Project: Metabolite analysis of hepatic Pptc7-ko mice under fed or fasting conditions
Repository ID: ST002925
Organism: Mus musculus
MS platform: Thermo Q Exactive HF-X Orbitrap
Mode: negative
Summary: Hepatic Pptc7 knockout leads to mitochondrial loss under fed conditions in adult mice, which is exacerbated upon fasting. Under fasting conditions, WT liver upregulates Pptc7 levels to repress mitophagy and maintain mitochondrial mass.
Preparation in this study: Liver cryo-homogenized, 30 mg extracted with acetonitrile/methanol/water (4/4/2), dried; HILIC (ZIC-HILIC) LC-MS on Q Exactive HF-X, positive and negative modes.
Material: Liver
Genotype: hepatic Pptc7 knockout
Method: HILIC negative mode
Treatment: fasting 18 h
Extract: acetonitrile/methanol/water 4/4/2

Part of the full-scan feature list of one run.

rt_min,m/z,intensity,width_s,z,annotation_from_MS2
11.95,156.990,6.5e8,12,1,
11.95,354.943,8.5e6,9,-,
11.97,124.007,1.0e7,2,-,
11.97,79.956,9.2e6,2,-,
12.01,336.971,8.4e6,12,1,
12.05,238.994,1.4e7,11,1,
12.09,320.997,1.5e7,8,1,
12.09,140.908,1.3e7,8,1,
12.10,403.000,9.0e6,7,1,
12.13,141.016,7.9e8,11,1,
12.13,223.020,7.3e7,8,1,
12.13,305.023,4.2e7,7,1,
12.13,387.027,2.0e7,6,1,
12.13,124.001,7.3e6,10,1,
12.13,127.000,7.2e6,11,1,
12.21,79.956,1.1e7,4,-,
12.21,124.007,1.0e7,3,1,
12.22,146.965,5.5e7,51,-,
12.47,253.086,7.9e6,5,1,C8H17N2O5S-
12.60,312.061,1.1e7,5,1,
12.85,140.011,6.0e7,4,-,
12.85,78.958,1.6e7,4,-,
12.85,217.989,9.5e6,4,-,
12.85,295.967,8.6e6,4,-,
13.23,124.007,1.1e7,2,-,
13.31,79.956,8.2e6,2,-,
13.45,79.956,9.4e6,2,-,
14.24,168.043,1.4e7,7,1,C4H11NO4P-
14.25,242.080,1.9e7,7,1,C7H17NO6P-
14.26,235.953,2.2e7,547,-,
14.76,79.956,7.3e6,2,-,
14.98,79.956,8.6e6,2,-,
15.09,79.956,8.6e6,3,-,
15.35,79.956,9.4e6,3,-,
15.45,79.956,8.3e6,3,-,
15.69,79.956,1.0e7,3,-,
15.84,313.931,2.5e7,536,-,
15.89,79.956,8.0e6,2,-,
15.99,79.956,1.0e7,3,-,
16.17,79.956,9.9e6,2,-,
16.27,173.957,2.0e7,539,-,
16.28,234.921,1.5e7,514,-,
16.32,292.892,5.7e7,496,-,
16.32,370.869,5.3e7,472,1,
16.32,430.836,1.7e7,422,1,
16.32,293.891,1.1e7,484,-,
16.32,391.909,1.1e7,522,-,
16.36,174.954,1.4e7,540,-,
16.36,294.888,7.6e6,484,-,
16.36,286.912,7.0e6,472,-,
16.39,172.957,2.0e8,539,-,
16.39,154.947,3.1e7,544,-,
16.99,232.925,1.4e8,513,-,
16.99,233.924,2.1e7,509,-,
17.00,310.902,7.0e7,481,-,
17.00,232.979,3.4e7,526,-,
17.00,311.902,1.5e7,478,-,
17.00,508.813,1.2e7,424,1,
17.00,550.770,7.0e6,342,-,
17.01,208.934,1.3e7,493,-,
17.24,145.097,4.9e7,7,1,
17.25,131.082,2.1e7,8,1,
17.63,292.946,1.9e7,496,-,
17.68,79.956,8.8e6,3,-,
17.73,79.956,7.3e6,2,-,
17.79,312.899,9.9e6,472,-,
17.80,156.001,1.2e7,549,-,
17.80,79.956,8.9e6,2,-,
17.98,155.001,2.2e8,554,-,
17.98,156.998,8.3e6,553,-,
17.98,79.956,7.2e6,2,-,
18.61,94.980,3.3e7,542,-,
20.54,79.956,7.7e6,4,-,
22.14,310.902,2.6e8,26,-,
22.14,292.892,2.4e8,27,-,
22.14,370.869,9.6e7,15,1,
22.14,172.957,7.4e7,56,-,
22.14,311.902,5.2e7,22,-,
22.14,293.891,4.8e7,26,-,
22.14,294.888,3.3e7,22,-,
22.14,430.836,1.9e7,14,1,
22.14,154.947,1.8e7,56,-,
22.14,352.858,1.1e7,19,1,
22.14,412.825,7.7e6,14,1,
22.14,173.957,7.7e6,56,1,
22.14,508.813,7.1e6,14,1,
22.15,232.925,3.8e8,35,-,
22.15,233.924,5.9e7,35,1,
22.15,234.922,4.1e7,32,-,
22.15,312.899,3.8e7,20,-,
22.15,434.862,1.7e7,57,-,
22.17,274.880,8.7e6,28,-,
22.21,292.946,5.8e7,32,-,
22.21,293.945,8.6e6,32,-,
22.22,255.233,3.9e7,92,1,
22.29,283.264,2.2e7,56,-,
22.36,82.953,1.2e7,56,-,
22.75,116.928,7.8e6,55,-,
22.86,374.895,8.0e6,57,1,
22.94,146.965,7.0e7,115,-,
22.94,143.991,8.9e6,42,1,
22.98,314.928,1.2e7,58,-,
